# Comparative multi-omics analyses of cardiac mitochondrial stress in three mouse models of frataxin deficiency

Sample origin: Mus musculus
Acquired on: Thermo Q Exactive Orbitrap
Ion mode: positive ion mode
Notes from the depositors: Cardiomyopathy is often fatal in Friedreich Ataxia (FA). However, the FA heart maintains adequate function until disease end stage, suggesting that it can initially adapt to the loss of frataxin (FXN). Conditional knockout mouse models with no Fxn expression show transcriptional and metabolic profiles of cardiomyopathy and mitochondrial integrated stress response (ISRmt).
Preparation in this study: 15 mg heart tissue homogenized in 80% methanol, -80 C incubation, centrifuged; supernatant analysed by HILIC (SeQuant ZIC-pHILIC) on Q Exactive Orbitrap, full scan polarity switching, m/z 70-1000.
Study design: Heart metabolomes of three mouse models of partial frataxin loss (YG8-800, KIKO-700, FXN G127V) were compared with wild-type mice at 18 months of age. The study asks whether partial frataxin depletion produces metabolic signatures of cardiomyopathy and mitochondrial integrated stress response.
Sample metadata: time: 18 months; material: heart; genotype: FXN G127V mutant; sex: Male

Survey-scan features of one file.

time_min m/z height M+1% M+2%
10.30 156.077 1.8e7 7 1
10.30 118.086 1.8e6 - -
10.30 110.071 4.0e5 12 -
10.30 146.165 3.7e5 - -
10.32 146.092 9.9e5 6 -
10.34 485.071 5.1e5 - -
10.34 523.049 4.5e5 - -
10.34 773.078 4.1e5 - -
10.34 610.086 4.0e5 18 23
10.36 248.113 2.8e7 11 1
10.36 110.027 5.2e6 2 7
10.38 108.011 7.3e5 - -
10.38 235.042 6.7e5 - -
10.40 84.044 5.0e5 - -
10.42 126.017 2.7e6 - -
10.42 81.045 1.3e6 - -
10.42 246.022 4.8e5 - -
10.44 126.028 1.6e6 - -
10.44 371.316 1.2e6 - -
10.44 114.091 1.1e6 - -
10.44 768.123 3.8e5 42 -
10.44 230.045 3.7e5 - -
10.46 90.055 2.2e6 - -
10.46 148.004 1.1e6 - -
10.46 876.111 1.1e6 - -
10.46 130.044 5.0e5 - -
10.46 398.033 4.3e5 - -
10.48 167.049 4.1e7 4 5
10.48 626.081 7.0e6 19 24
10.48 147.070 2.1e6 - -
10.48 108.011 2.0e6 - -
10.48 149.038 3.5e5 - -
10.50 126.022 5.0e8 0 5
10.50 251.037 4.7e7 4 9
10.50 501.066 1.2e7 13 19
10.50 127.025 1.2e7 1 5
10.50 171.076 9.6e6 - -
10.50 131.053 5.1e6 - -
10.50 518.093 3.1e6 13 18
10.50 751.095 1.5e6 23 27
